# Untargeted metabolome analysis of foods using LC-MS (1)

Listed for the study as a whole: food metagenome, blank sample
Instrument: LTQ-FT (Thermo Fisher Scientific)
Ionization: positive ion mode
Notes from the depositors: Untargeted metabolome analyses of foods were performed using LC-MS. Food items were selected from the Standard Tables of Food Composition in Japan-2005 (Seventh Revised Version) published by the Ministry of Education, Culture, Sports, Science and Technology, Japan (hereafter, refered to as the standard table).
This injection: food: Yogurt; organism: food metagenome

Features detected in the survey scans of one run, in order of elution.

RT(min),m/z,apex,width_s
45.91,997.972,4.1e5,16
45.91,1164.635,3.6e5,13
45.94,572.841,2.3e6,12
45.94,850.455,5.4e5,23
45.97,906.481,1.2e6,20
45.97,907.233,6.1e5,20
45.97,916.565,5.3e5,13
45.97,1071.718,3.9e5,20
45.97,919.332,3.8e5,17
46.00,458.785,2.3e6,13
46.00,906.732,1.4e6,22
46.00,919.189,6.2e5,15
46.02,919.046,4.4e5,19
46.05,1071.885,6.9e5,20
46.05,763.408,4.8e5,14
46.08,906.231,5.8e5,20
46.08,918.902,4.5e5,19
46.11,928.500,4.6e5,22
46.11,928.249,3.9e5,19
46.11,1023.106,3.5e5,17
46.11,1100.990,3.5e5,24
46.40,819.800,6.7e5,10
46.43,983.953,3.2e7,12
46.43,983.754,2.9e7,12
46.43,984.154,2.3e7,12
46.43,984.355,1.5e7,12
46.43,983.360,5.2e6,12
46.43,1229.449,4.7e6,12
46.43,1229.200,3.1e6,12
46.43,1228.951,9.8e5,10
46.43,983.505,7.8e5,12
46.43,820.301,5.9e5,12
46.45,983.555,1.8e7,12
46.45,983.336,1.3e6,9
46.45,819.967,9.1e5,12
46.45,984.308,6.3e5,12
46.45,966.555,3.4e5,12
46.48,983.667,4.2e5,16
46.51,940.541,4.1e6,14
46.51,1017.550,1.8e6,36
